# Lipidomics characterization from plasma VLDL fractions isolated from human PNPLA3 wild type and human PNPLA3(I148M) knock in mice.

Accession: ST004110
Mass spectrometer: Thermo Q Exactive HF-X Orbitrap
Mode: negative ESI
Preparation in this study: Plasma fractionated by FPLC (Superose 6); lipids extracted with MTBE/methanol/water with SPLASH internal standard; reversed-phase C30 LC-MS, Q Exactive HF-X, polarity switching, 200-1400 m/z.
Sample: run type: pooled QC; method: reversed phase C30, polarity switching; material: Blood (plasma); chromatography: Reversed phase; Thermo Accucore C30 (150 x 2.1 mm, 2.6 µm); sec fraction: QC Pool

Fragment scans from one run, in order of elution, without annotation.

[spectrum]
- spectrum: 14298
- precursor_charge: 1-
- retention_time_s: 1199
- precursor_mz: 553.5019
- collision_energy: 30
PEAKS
(74.9899 107)
(91.0211 1000)
(93.0002 179)
(210.7747 92)
(211.1249 96)
(414.7596 87)
(435.8454 120)
(461.4734 97)
(497.5334 89)
(537.4697 665)

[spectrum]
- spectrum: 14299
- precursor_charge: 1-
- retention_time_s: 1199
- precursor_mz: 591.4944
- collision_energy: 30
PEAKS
(59.0127 471)
(61.9872 331)
(64.9555 330)
(197.9110 402)
(295.9290 492)
(493.4988 396)
(523.5113 1000)

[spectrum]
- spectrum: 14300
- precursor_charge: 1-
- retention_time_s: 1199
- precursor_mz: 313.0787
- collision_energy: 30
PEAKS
(59.0127 164)
(74.1077 86)
(76.0314 82)
(89.9455 80)
(91.0210 1000)
(99.0063 104)
(280.9176 138)

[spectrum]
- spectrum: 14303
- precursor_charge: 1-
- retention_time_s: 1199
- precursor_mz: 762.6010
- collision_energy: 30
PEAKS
(61.9873 1000)
(82.0296 12)
(126.1317 14)
(326.1067 12)
(354.7946 14)
(405.0920 12)
(512.9283 13)
(520.4890 14)
(618.7484 14)
(648.6238 14)

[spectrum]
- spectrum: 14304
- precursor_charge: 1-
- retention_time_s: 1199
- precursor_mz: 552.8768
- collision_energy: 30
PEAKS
(59.0127 490)
(87.0996 224)
(91.0211 1000)
(129.1137 234)
(366.3829 252)
(404.9865 221)
(522.5359 326)
(537.4713 670)

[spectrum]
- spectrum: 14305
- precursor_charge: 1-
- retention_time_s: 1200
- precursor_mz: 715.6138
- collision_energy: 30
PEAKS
(61.9176 664)
(62.0951 717)
(229.7907 701)
(364.3025 1000)
(585.4329 836)

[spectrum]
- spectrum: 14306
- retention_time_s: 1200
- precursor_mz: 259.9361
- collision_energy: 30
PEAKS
(141.9265 29)
(143.0151 35)
(159.8763 28)
(190.0203 34)
(259.9361 1000)

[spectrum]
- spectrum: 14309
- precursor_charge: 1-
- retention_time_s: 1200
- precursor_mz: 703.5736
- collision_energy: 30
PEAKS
(61.9872 647)
(101.8683 306)
(107.9994 294)
(150.9880 1000)
(589.4046 366)
(614.4586 302)

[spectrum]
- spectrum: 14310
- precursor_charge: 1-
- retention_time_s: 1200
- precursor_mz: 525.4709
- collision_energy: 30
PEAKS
(59.0129 77)
(74.9898 102)
(91.0210 1000)
(93.0003 109)
(175.8372 64)
(256.0360 77)
(258.9727 73)
(268.8571 79)
(350.2803 81)
(509.4397 807)

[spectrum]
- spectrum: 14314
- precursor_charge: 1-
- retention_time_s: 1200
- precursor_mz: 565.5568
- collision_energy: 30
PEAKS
(59.0127 985)
(82.9643 76)
(91.0210 224)
(210.7858 104)
(274.2090 82)
(307.9237 85)
(333.2954 83)
(535.5472 477)
(565.5552 1000)

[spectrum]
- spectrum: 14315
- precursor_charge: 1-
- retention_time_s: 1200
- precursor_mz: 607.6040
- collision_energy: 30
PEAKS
(59.0127 1000)
(92.9965 88)
(278.6921 85)
(433.5097 85)
(496.3214 100)
(539.5051 163)
(563.5752 223)
(577.5949 355)
(588.9739 89)
(607.6030 922)

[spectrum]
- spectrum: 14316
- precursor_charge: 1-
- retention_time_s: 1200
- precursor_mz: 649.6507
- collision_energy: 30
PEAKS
(59.0127 1000)
(91.0210 134)
(132.1667 72)
(177.1704 75)
(311.2987 79)
(324.2640 81)
(453.2034 74)
(603.9154 83)
(619.6362 152)
(649.6531 419)

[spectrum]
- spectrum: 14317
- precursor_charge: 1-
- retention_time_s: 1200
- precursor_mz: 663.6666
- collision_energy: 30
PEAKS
(52.9808 78)
(59.0128 437)
(92.0486 82)
(210.7994 1000)
(222.9548 83)
(290.0663 80)
(370.8646 93)
(619.6408 88)
(633.6547 220)
(663.6659 312)

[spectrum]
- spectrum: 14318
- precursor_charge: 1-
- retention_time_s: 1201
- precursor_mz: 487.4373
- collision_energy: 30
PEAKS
(82.9557 238)
(210.7717 325)
(210.7942 1000)
(210.8087 216)

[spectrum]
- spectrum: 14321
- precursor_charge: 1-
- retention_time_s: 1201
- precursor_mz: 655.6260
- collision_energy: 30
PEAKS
(57.9502 624)
(91.0211 1000)
(381.3071 866)
(432.1078 912)
(603.1924 739)
(617.2238 744)

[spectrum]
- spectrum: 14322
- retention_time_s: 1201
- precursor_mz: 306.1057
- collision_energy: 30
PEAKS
(61.9872 1000)
(100.1048 65)
(102.9558 145)
(162.1685 60)
(201.9899 71)

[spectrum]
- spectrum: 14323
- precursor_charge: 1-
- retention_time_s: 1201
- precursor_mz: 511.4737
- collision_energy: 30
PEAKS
(59.0127 147)
(75.0077 177)
(91.0209 246)
(152.9338 86)
(186.8191 90)
(232.2240 91)
(303.3240 116)
(350.1939 93)
(495.4232 181)
(511.4732 1000)

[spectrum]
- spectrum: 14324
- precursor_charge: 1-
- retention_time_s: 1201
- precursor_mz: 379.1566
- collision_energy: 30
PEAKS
(66.9016 42)
(72.0564 43)
(108.8631 40)
(125.0223 39)
(174.9555 489)
(175.0549 42)
(190.8305 47)
(221.8168 47)
(311.1686 1000)
(357.2661 42)

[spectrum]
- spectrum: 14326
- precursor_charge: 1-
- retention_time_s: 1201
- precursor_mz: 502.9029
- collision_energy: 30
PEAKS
(119.1164 821)
(128.0825 867)
(183.8331 804)
(206.7948 931)
(372.0937 1000)
(395.2938 961)
(476.9033 894)

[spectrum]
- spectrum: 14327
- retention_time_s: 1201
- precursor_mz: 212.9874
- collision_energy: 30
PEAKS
(61.9873 36)
(115.1366 11)
(118.9232 26)
(128.0092 1000)
(145.0864 14)
(153.1826 11)
(166.9932 23)
(168.9888 69)
(206.9055 13)

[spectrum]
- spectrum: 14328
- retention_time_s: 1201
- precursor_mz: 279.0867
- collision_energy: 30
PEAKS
(78.9570 18)
(94.9073 18)
(128.0092 1000)
(203.1529 18)
(212.9225 21)
(215.1145 65)
(232.9244 82)
(243.1099 59)
(257.9994 21)

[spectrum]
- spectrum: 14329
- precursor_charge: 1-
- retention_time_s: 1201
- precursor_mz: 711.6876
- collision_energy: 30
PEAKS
(81.0409 640)
(91.0210 661)
(94.0131 699)
(99.0590 661)
(283.7461 743)
(512.2514 790)
(603.9875 677)
(628.6506 634)
(689.7959 653)
(700.1968 1000)

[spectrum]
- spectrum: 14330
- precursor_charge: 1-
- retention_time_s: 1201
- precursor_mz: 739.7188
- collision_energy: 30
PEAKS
(90.9813 891)
(92.9816 926)
(115.8750 807)
(126.1328 849)
(307.0995 945)
(361.9460 971)
(440.6707 1000)
(467.3055 924)
(470.7039 819)
(534.5079 848)

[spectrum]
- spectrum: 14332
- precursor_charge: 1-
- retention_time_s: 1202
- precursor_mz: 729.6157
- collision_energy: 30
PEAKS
(96.9393 757)
(143.1836 843)
(163.9120 853)
(181.2101 851)
(203.1339 866)
(217.2734 886)
(551.2144 1000)

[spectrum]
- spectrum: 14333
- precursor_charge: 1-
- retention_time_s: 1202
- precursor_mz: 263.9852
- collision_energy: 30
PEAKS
(61.9873 61)
(77.1027 12)
(116.0865 13)
(128.0092 1000)
(152.0591 13)
(162.1054 13)
(190.1501 12)
(195.9842 28)
(195.9970 32)
(240.8857 14)

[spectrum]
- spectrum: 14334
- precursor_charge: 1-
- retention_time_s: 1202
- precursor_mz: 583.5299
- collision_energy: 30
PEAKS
(61.9849 80)
(91.0209 401)
(93.0166 564)
(136.9313 64)
(222.0679 65)
(491.4850 176)
(494.7413 75)
(563.5244 95)
(583.5294 1000)

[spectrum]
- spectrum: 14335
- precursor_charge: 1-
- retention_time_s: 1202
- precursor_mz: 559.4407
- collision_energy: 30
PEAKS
(150.9880 956)
(194.1810 964)
(227.8860 832)
(250.9394 988)
(277.9797 832)
(393.7713 985)
(543.5962 1000)

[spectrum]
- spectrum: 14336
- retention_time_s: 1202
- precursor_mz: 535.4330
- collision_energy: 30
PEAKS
(59.0129 424)
(467.4478 1000)

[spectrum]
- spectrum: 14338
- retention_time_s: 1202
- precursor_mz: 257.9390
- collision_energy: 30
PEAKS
(53.9699 10)
(61.9796 11)
(61.9873 11)
(70.0550 10)
(80.9757 10)
(128.0092 137)
(145.9410 19)
(171.9558 23)
(183.0198 11)
(257.9390 1000)

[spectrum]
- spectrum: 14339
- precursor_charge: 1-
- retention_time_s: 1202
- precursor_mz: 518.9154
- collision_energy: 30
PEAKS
(87.0185 747)
(120.0255 749)
(196.1287 1000)
(503.0762 797)

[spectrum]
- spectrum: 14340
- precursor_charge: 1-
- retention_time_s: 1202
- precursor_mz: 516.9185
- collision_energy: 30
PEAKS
(92.9119 779)
(95.8872 890)
(139.9488 817)
(154.2003 831)
(166.9413 980)
(296.2104 908)
(321.9958 968)
(366.3673 935)
(434.9829 1000)
(508.0668 923)

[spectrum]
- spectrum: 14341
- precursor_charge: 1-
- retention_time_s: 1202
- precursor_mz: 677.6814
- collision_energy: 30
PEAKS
(59.0127 1000)
(79.8938 125)
(91.0209 193)
(211.7879 791)
(211.8005 266)
(282.2169 128)
(335.2310 133)
(514.4309 153)
(647.6703 266)
(677.6815 572)

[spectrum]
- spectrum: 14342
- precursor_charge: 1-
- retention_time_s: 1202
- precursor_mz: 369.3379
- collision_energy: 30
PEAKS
(59.0127 737)
(128.0093 684)
(133.0792 190)
(211.7832 519)
(217.9785 182)
(219.0120 160)
(238.2956 151)
(299.9207 140)
(311.1686 531)
(369.3373 1000)

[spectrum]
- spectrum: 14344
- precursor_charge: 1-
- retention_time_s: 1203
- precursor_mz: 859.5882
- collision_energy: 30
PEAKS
(100.9326 771)
(115.9197 1000)
(128.1279 51)
(158.9747 993)
(405.8696 59)
(464.8672 64)
(535.6463 58)
(656.5003 65)
(738.1215 62)

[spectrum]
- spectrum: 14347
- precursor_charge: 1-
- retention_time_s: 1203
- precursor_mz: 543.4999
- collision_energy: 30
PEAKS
(60.0831 98)
(143.9225 85)
(152.8818 91)
(162.1527 99)
(190.8531 93)
(210.2272 284)
(210.2342 527)
(210.2468 1000)
(243.8982 95)
(415.0110 112)

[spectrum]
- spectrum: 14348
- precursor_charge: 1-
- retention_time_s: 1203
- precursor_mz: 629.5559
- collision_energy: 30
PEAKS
(110.0296 204)
(210.2188 1000)
(210.2396 782)
(210.2582 271)
(329.6992 199)
(347.7866 203)
(415.3033 224)
(590.9974 237)

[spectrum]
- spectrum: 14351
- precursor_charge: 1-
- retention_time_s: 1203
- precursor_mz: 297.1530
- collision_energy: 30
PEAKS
(92.9268 10)
(96.0657 8)
(149.0085 8)
(157.0746 6)
(160.9747 7)
(165.1924 6)
(177.1642 7)
(232.9249 10)
(254.7541 7)
(297.1529 1000)

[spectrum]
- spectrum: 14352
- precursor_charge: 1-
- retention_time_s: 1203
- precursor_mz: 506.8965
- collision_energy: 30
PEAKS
(52.9545 396)
(82.0001 420)
(96.8552 436)
(109.9540 385)
(266.0379 411)
(268.2251 365)
(284.9743 466)
(314.1601 389)
(316.7159 387)
(439.4160 1000)

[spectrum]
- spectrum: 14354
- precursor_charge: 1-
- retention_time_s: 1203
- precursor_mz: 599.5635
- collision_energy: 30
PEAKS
(66.0873 812)
(80.9546 613)
(91.0208 1000)
(162.9597 773)
(275.8463 715)
(309.6951 735)
(337.0540 750)
(477.0262 740)
(526.7078 761)

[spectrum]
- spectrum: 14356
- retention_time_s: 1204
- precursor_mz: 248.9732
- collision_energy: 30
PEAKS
(112.9845 59)
(154.9731 8)
(210.8284 10)
(248.9731 1000)

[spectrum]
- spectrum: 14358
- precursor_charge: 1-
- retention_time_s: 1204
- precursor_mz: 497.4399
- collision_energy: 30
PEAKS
(59.0128 103)
(82.0368 105)
(86.8793 105)
(91.0210 833)
(93.0002 185)
(212.7508 534)
(212.7639 189)
(226.9108 115)
(259.7099 110)
(481.4084 1000)

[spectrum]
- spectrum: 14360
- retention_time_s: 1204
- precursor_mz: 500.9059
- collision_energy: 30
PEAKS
(57.9598 709)
(103.9705 999)
(297.1528 1000)
(336.3969 768)
(341.0112 801)
(399.7650 942)
(400.1099 736)
(488.3911 904)

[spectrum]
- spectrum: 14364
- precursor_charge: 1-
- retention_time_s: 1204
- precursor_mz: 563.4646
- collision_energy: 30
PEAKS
(95.8616 447)
(156.1260 420)
(183.0966 449)
(191.1063 552)
(216.9989 500)
(297.6909 526)
(301.3694 489)
(411.6567 475)
(465.4697 620)
(495.4774 1000)

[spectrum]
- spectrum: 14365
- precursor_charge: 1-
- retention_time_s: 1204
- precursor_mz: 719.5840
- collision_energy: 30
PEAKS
(59.0128 828)
(61.9871 1000)
(91.0209 372)
(123.1244 361)
(164.8139 370)
(223.0278 407)
(449.2424 356)
(496.9846 372)
(669.0962 378)
(714.0130 370)

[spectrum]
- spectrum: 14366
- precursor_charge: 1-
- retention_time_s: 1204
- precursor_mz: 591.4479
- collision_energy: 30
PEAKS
(117.9248 367)
(219.9444 333)
(234.8660 311)
(338.8884 354)
(341.6792 400)
(347.2457 391)
(408.7001 351)
(482.1830 430)
(523.5081 1000)
(528.4288 419)

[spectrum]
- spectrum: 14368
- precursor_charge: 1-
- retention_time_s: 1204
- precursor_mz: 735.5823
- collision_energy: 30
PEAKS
(61.9874 1000)
(91.0209 726)
(95.0137 677)
(110.8453 630)
(315.3265 694)
(342.7850 740)
(354.2444 660)
(354.2693 652)
(493.0103 669)
(538.0302 766)

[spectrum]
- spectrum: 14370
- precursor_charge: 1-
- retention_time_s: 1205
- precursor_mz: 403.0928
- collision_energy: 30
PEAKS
(60.0087 180)
(100.9325 613)
(115.9198 1000)
(158.9746 705)
(212.0119 208)
(264.7091 247)
(286.7767 225)
(331.3176 183)
(371.9416 203)
(391.7526 200)

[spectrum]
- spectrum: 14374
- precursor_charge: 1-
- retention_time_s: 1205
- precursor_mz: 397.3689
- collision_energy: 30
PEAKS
(59.0128 1000)
(156.8793 57)
(186.1698 55)
(210.2475 143)
(210.2604 726)
(223.2127 53)
(237.0411 55)
(351.3631 78)
(367.3578 75)
(397.3683 903)

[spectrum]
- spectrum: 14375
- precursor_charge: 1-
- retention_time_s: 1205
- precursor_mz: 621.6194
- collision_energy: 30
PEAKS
(59.0127 1000)
(76.0698 50)
(77.9858 59)
(91.0210 123)
(246.7903 57)
(253.0123 51)
(462.0899 54)
(591.6083 293)
(606.2114 51)
(621.6192 411)

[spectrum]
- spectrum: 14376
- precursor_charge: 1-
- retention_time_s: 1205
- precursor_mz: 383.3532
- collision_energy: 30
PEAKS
(59.0128 622)
(61.9820 153)
(103.0772 143)
(162.1591 133)
(220.9196 124)
(238.9330 117)
(267.7015 128)
(325.1837 317)
(353.3422 177)
(383.3529 1000)

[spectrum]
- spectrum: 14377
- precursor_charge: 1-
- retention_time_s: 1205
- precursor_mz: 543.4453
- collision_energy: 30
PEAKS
(106.0888 710)
(139.0836 635)
(213.8636 734)
(471.8698 1000)

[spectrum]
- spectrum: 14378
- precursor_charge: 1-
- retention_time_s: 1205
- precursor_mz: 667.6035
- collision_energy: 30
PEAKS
(91.0211 1000)
(92.1109 504)
(93.0167 878)
(158.0310 616)
(178.1488 587)
(268.9979 621)
(281.1635 521)
(336.7082 545)

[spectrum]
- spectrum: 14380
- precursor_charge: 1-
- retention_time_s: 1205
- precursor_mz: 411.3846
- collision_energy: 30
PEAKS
(59.0127 376)
(87.9359 46)
(212.2541 404)
(230.9153 45)
(365.3798 116)
(381.3745 292)
(402.0964 48)
(411.3844 1000)

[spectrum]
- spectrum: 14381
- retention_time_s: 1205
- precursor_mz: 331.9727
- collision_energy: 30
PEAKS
(71.9219 35)
(94.0269 40)
(106.9852 74)
(112.9846 90)
(128.0092 1000)
(195.9965 97)
(217.9794 285)
(316.3649 43)

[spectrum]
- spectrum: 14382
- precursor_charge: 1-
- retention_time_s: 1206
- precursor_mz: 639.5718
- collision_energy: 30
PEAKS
(91.0209 854)
(93.0168 1000)
(140.1767 262)
(146.9604 294)
(292.0814 271)
(357.9125 305)
(456.0706 246)
(472.8927 254)
(547.5460 556)
(615.9797 267)

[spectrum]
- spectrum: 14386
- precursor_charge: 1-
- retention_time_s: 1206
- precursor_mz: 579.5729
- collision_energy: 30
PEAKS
(59.0127 526)
(62.9144 98)
(91.0209 113)
(101.8501 87)
(213.1042 464)
(417.0454 115)
(508.8181 90)
(535.5454 104)
(549.5620 302)
(579.5726 1000)

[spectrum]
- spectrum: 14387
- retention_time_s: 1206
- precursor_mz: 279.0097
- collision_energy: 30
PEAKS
(118.9612 19)
(128.0092 1000)
(151.0939 20)
(162.1796 17)
(180.9384 18)
(215.1150 60)
(232.9249 73)
(236.9153 19)
(243.1100 52)

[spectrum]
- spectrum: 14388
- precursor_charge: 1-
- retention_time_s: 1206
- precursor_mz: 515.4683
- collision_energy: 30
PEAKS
(56.0795 106)
(78.9743 115)
(103.0450 106)
(204.9724 109)
(205.0874 130)
(210.2377 792)
(210.2506 1000)
(311.1682 202)
(331.2988 116)
(408.7010 109)

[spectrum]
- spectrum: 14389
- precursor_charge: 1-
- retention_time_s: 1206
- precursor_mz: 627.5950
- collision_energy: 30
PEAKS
(91.0211 1000)
(162.1852 851)
(268.2415 782)
(298.7003 825)
(335.1227 777)
(483.4740 819)
(614.5252 869)

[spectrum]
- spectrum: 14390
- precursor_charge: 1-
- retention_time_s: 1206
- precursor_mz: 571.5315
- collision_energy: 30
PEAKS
(55.8928 1000)
(64.0872 974)
(145.0915 843)
(197.9015 803)
(211.2509 795)
(227.1528 851)
(536.1710 790)

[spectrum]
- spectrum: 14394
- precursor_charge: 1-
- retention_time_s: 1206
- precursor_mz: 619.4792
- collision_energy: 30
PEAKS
(59.0128 711)
(100.0576 581)
(150.9881 1000)
(327.6844 629)
(401.2989 647)
(403.0694 557)
(404.3750 586)
(405.3814 556)
(505.0932 605)
(551.5420 936)

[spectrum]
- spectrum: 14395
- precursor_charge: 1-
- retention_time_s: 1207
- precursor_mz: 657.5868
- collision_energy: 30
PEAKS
(112.9847 1000)
(162.1880 767)
(241.2579 634)
(401.4267 583)
(469.2213 594)

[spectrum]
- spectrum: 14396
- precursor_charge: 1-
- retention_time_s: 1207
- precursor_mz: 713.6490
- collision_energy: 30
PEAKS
(60.0533 979)
(71.9556 948)
(108.9569 922)
(374.6831 844)
(376.1950 868)
(388.4210 926)
(509.4916 911)
(596.0544 1000)
(632.5286 993)

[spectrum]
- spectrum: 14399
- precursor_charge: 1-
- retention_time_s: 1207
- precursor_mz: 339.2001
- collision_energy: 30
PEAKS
(65.8920 15)
(75.0985 18)
(92.1038 17)
(112.9638 17)
(117.9917 18)
(128.0089 40)
(154.1168 18)
(162.1914 21)
(239.8700 19)
(339.1999 1000)

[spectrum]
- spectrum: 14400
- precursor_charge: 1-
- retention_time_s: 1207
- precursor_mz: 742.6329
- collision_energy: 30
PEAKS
(61.9873 1000)
(167.0141 45)
(254.2690 66)
(492.5221 52)
(695.4529 46)

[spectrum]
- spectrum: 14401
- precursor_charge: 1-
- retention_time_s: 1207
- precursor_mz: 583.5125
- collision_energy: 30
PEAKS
(66.0174 107)
(91.0211 619)
(93.0167 1000)
(123.9887 114)
(146.9597 107)
(196.2190 116)
(232.8253 108)
(284.3056 117)
(491.4831 415)
(563.5243 304)

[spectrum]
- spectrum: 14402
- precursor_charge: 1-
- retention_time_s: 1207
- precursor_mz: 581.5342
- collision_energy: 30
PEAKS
(74.9897 140)
(91.0210 1000)
(97.8759 113)
(101.9774 113)
(102.9428 119)
(182.8777 120)
(185.0119 114)
(404.1392 135)
(410.6839 125)
(565.5019 643)

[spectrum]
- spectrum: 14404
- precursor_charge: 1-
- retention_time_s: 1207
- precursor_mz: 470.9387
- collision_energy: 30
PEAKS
(61.9830 206)
(82.9017 222)
(91.0210 805)
(93.0166 221)
(112.1159 227)
(245.2290 190)
(362.1360 209)
(379.3590 1000)

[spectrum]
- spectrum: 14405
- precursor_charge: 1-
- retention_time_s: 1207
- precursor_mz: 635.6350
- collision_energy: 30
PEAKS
(59.0128 942)
(61.9873 164)
(162.1995 102)
(210.8235 1000)
(261.0955 87)
(303.9619 88)
(567.5346 126)
(591.6047 142)
(605.6246 301)
(635.6348 601)

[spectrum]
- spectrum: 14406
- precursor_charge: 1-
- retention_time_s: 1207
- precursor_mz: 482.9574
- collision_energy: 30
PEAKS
(55.9916 240)
(59.0128 1000)
(91.0210 504)
(100.8889 254)
(274.9002 272)
(291.1047 290)
(346.3569 233)
(452.4554 297)

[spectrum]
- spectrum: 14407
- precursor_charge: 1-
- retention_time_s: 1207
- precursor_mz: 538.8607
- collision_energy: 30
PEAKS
(59.0127 1000)
(75.0843 156)
(91.0211 503)
(111.9352 176)
(508.5186 420)
(523.4592 201)

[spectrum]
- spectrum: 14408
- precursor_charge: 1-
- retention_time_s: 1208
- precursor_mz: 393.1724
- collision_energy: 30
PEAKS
(65.9348 55)
(110.9821 59)
(167.8990 61)
(278.8642 58)
(296.2476 62)
(325.1844 1000)

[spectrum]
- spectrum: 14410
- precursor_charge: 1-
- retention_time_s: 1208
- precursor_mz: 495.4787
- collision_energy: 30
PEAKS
(59.0127 646)
(66.0153 44)
(81.9753 41)
(110.0359 49)
(236.8666 43)
(344.6582 45)
(414.7359 48)
(451.4523 207)
(465.4683 349)
(495.4785 1000)

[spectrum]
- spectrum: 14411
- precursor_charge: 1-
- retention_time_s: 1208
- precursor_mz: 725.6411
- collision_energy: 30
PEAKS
(329.0694 909)
(333.9398 874)
(547.8541 981)
(695.8583 1000)

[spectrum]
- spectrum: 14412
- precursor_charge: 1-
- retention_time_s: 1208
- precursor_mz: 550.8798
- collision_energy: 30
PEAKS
(59.0128 1000)
(129.8939 296)
(182.8813 268)
(204.1486 369)
(241.0390 326)
(253.8197 280)
(422.8605 354)
(436.3352 307)
(521.5294 360)
(532.7755 303)

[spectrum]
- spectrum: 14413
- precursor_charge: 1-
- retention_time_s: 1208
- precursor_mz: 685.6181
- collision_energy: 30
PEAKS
(52.9523 734)
(59.0881 815)
(85.0956 702)
(112.9845 953)
(162.0234 763)
(202.7578 997)
(245.2087 889)
(477.9959 833)
(549.0192 912)
(669.6636 1000)

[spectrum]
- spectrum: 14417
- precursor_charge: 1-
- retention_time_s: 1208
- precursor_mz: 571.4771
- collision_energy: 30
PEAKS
(74.0896 84)
(77.0405 78)
(142.1657 78)
(145.0686 81)
(146.0006 77)
(178.8289 75)
(210.9279 1000)

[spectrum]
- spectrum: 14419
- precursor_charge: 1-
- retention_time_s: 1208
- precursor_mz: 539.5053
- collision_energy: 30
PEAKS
(59.0127 100)
(90.8978 99)
(91.0209 399)
(210.9894 185)
(210.9994 1000)
(434.3707 96)
(502.5883 120)
(509.5226 107)
(523.4547 245)
(539.5035 652)

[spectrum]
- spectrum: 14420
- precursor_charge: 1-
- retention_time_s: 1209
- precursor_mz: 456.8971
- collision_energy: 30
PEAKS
(91.0211 432)
(93.0167 376)
(125.0391 226)
(155.1131 217)
(210.9712 242)
(210.9898 1000)
(211.0086 310)
(317.7875 211)

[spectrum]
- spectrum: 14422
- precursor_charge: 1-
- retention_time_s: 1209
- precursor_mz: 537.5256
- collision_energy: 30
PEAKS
(53.8960 65)
(59.0127 978)
(155.0903 62)
(233.8295 81)
(291.7614 70)
(453.3774 80)
(469.4257 136)
(493.4999 73)
(507.5133 362)
(537.5258 1000)

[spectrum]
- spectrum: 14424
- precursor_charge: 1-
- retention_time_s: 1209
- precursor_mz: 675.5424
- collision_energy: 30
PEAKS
(59.0127 1000)
(61.9872 439)
(89.0792 432)
(112.9847 400)
(150.9880 430)
(187.1652 388)
(233.9511 473)
(307.1661 431)
(308.7188 426)
(607.6036 690)

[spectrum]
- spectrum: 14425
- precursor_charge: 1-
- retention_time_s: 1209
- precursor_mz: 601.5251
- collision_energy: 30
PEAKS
(56.9505 713)
(80.9561 777)
(154.9314 834)
(164.1149 914)
(201.8435 802)
(311.0859 772)
(398.2861 868)
(476.4566 867)
(505.9719 814)
(539.7090 1000)

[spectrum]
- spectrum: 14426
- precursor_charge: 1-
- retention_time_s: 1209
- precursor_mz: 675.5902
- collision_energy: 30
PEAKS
(57.9573 655)
(134.1472 655)
(139.8907 731)
(150.9882 1000)
(151.0166 649)
(386.8674 674)
(607.6076 947)

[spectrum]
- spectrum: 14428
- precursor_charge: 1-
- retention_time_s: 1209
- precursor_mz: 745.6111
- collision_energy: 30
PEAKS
(59.0128 273)
(61.9873 581)
(233.1561 294)
(235.8709 304)
(290.1227 293)
(355.0061 289)
(362.6659 279)
(631.6839 317)
(699.6049 1000)
(699.9496 380)

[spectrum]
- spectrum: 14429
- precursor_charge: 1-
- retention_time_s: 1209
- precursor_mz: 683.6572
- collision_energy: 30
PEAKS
(91.0210 973)
(319.8131 819)
(371.9949 900)
(380.8300 1000)
(401.4139 780)
(413.1809 842)
(589.3665 890)

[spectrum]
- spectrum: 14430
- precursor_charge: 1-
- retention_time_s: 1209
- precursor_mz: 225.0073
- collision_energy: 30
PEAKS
(71.8973 24)
(124.0140 33)
(208.9759 182)
(225.0074 1000)

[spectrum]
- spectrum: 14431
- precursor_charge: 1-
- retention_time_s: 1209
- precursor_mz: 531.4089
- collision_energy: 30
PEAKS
(56.9928 74)
(83.0991 98)
(105.9037 91)
(157.9589 85)
(211.0060 1000)
(275.3410 82)
(415.0723 89)

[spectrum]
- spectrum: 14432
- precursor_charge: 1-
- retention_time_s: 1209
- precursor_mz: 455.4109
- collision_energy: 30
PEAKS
(59.0128 73)
(91.0210 141)
(170.1857 74)
(211.0014 268)
(212.0291 74)
(325.1843 101)
(386.1302 76)
(397.3683 80)
(439.3615 95)
(455.4108 1000)

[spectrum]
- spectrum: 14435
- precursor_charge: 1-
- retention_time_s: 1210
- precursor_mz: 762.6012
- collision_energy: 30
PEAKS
(59.0128 17)
(61.9873 1000)
(101.8697 20)
(179.1515 14)
(274.2041 14)
(395.3581 16)
(423.3937 15)
(483.1071 15)

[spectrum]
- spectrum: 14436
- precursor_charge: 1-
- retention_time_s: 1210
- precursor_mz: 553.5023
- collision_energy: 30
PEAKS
(74.9898 130)
(91.0210 1000)
(200.0670 96)
(200.2147 106)
(245.1126 105)
(292.1290 100)
(292.9991 109)
(439.2896 111)
(537.4705 735)

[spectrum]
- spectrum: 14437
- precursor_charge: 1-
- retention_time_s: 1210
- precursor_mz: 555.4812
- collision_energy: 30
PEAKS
(57.8898 96)
(73.9280 98)
(91.0211 683)
(93.0167 1000)
(104.0002 87)
(291.0064 103)
(342.8247 106)
(463.4521 451)
(487.0958 112)
(535.4908 301)

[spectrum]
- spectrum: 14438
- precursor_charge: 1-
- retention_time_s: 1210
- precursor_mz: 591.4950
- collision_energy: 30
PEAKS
(61.9874 608)
(139.9904 497)
(165.1846 450)
(285.3044 526)
(295.3329 571)
(318.9711 479)
(523.5080 1000)
(542.8373 522)
(551.3483 470)

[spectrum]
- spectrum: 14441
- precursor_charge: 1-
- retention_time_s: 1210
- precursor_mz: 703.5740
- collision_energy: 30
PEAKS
(50.0285 197)
(115.9426 196)
(128.0093 238)
(150.9880 1000)
(158.9746 302)
(162.1718 323)
(232.7605 222)
(264.2267 257)
(448.1029 261)

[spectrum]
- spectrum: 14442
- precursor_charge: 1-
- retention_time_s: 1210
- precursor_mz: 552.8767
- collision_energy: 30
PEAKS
(59.0127 825)
(91.0210 1000)
(144.1042 217)
(152.9152 259)
(337.2391 242)
(388.0503 206)
(422.2418 263)
(480.7800 257)
(522.5339 401)
(537.4708 766)

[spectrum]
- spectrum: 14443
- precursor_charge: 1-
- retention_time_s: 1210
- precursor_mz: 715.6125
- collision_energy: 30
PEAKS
(61.9875 737)
(82.9392 664)
(85.0329 677)
(89.0351 798)
(112.9847 1000)
(117.0101 790)
(240.7361 692)
(277.7043 771)
(479.3616 952)

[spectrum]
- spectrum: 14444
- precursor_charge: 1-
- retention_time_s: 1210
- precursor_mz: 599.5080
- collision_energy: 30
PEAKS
(91.0211 1000)
(210.2634 625)
(233.2083 606)
(469.7730 573)
(549.8155 587)

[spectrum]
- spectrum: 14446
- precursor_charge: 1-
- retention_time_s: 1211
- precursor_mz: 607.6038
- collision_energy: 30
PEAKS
(52.9099 76)
(56.9099 76)
(59.0128 1000)
(80.0658 79)
(87.0442 101)
(160.1960 81)
(563.5788 102)
(577.5969 405)
(603.9505 87)
(607.6072 803)

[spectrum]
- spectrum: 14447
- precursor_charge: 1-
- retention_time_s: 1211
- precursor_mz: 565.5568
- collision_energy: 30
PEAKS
(59.0127 1000)
(64.9809 80)
(91.0210 159)
(182.1407 80)
(335.1526 90)
(460.3924 78)
(519.5436 80)
(533.1464 85)
(535.5462 473)
(565.5566 827)

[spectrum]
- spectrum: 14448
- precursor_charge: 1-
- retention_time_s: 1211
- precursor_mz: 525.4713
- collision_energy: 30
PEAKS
(59.0128 139)
(91.0210 973)
(118.9924 75)
(249.1243 96)
(390.8933 96)
(433.4403 115)
(509.4393 1000)

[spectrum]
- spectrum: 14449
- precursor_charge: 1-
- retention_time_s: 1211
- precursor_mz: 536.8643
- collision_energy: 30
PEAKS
(59.0128 1000)
(59.9802 212)
(252.1589 245)
(355.1100 246)
(381.2598 246)
(468.4513 367)
(478.7332 265)
(507.5122 408)

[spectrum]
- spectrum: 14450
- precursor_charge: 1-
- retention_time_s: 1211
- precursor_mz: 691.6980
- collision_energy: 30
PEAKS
(59.0128 1000)
(67.0963 235)
(197.8718 208)
(413.8361 216)
(485.4582 258)
(691.6980 541)

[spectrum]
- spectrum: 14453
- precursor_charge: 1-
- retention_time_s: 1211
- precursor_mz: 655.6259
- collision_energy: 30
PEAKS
(53.9161 656)
(91.0210 1000)
(197.9108 689)
(286.1597 625)
(290.7220 656)
(309.3080 672)
(427.1634 919)
(459.4235 777)
(531.1424 768)
(621.9926 781)

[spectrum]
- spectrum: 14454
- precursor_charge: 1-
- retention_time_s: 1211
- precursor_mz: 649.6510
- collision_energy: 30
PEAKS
(59.0128 1000)
(61.9932 86)
(80.0516 83)
(91.0210 202)
(268.8203 78)
(344.9120 75)
(532.5032 79)
(577.7518 82)
(619.6397 207)
(649.6526 540)

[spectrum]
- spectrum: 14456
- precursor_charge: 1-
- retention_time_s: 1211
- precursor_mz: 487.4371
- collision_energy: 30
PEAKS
(70.0063 201)
(208.1698 236)
(210.7718 289)
(210.7912 1000)
(210.8122 297)
(241.7368 254)
(332.3502 236)
(337.9383 255)
(435.0983 249)

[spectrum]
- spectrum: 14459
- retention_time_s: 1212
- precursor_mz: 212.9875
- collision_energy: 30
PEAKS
(61.9783 11)
(61.9873 33)
(85.0033 14)
(96.9588 16)
(128.0092 1000)
(145.0865 18)
(152.9853 16)
(166.9934 12)
(168.9888 57)
(180.8591 11)

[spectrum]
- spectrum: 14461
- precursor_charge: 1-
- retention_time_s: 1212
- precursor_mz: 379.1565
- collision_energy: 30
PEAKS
(61.9589 40)
(130.8859 29)
(162.1785 44)
(174.9555 406)
(188.8243 34)
(196.9682 30)
(311.1689 1000)

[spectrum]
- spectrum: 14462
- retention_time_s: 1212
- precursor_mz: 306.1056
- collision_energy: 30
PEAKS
(52.0042 74)
(61.9873 1000)
(65.9762 69)
(102.9558 280)
(128.0092 96)
(174.0930 72)
(176.1631 72)
(190.8974 83)
(277.0311 75)

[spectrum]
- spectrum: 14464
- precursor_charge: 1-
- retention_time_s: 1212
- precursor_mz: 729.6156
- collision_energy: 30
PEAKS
(216.8019 663)
(229.9445 726)
(361.0587 699)
(427.7334 1000)
(434.4909 724)
(448.9567 784)
(454.1732 853)
(576.2434 825)

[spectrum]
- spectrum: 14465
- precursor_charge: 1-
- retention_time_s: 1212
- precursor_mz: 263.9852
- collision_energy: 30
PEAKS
(52.0770 11)
(61.9873 45)
(122.9448 12)
(128.0092 1000)
(152.9781 13)
(195.9847 12)
(195.9971 44)

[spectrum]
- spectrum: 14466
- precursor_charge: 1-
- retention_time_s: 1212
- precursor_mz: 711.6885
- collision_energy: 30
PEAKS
(56.0821 232)
(63.0151 249)
(63.0937 290)
(67.0339 233)
(176.9187 239)
(213.8560 1000)
(269.9488 293)
(344.8466 247)
(400.9699 253)
(547.0369 291)

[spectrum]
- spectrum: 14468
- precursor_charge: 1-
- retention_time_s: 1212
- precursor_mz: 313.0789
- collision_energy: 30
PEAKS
(59.0128 108)
(91.0209 1000)
(172.1185 81)
(206.0301 96)

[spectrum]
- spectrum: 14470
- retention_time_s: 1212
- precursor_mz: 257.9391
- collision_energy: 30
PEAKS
(128.0092 155)
(145.9408 18)
(150.1062 10)
(171.9557 26)
(216.8190 12)
(257.9390 1000)

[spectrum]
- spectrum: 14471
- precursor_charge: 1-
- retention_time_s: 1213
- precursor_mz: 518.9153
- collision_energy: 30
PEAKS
(111.1184 156)
(112.1173 157)
(130.9557 153)
(143.0223 165)
(161.1296 160)
(213.1059 1000)
(218.1000 166)
(333.2108 156)

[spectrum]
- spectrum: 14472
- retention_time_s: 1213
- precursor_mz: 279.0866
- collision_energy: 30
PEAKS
(53.9674 16)
(58.0012 18)
(80.0797 14)
(128.0092 1000)
(215.1150 52)
(232.9242 89)
(236.9163 17)
(243.1100 60)

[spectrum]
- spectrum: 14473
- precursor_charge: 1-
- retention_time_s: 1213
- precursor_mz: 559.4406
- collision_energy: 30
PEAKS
(73.0190 771)
(102.1136 818)
(136.8816 802)
(164.0427 790)
(199.1356 707)
(243.2272 852)
(382.0920 844)
(398.2986 777)
(430.0161 1000)
(469.0483 901)

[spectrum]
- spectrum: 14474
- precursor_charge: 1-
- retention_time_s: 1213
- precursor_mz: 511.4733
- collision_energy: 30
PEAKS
(64.9804 101)
(74.0285 87)
(75.0075 121)
(82.0007 88)
(91.0209 306)
(293.3203 95)
(415.8861 86)
(468.8891 92)
(495.4223 301)
(511.4718 1000)

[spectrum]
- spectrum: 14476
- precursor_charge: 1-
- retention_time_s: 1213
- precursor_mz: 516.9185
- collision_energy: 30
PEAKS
(62.9158 809)
(66.0309 939)
(67.9509 819)
(128.1304 910)
(138.8839 783)
(239.1277 979)
(313.8312 1000)
(510.3611 990)
(512.6833 915)

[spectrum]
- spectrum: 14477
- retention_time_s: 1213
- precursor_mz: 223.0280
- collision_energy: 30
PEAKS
(64.9419 19)
(71.0935 18)
(87.0023 23)
(104.0364 20)
(117.1176 21)
(139.0059 22)
(155.0012 34)
(176.1233 17)
(223.0280 1000)
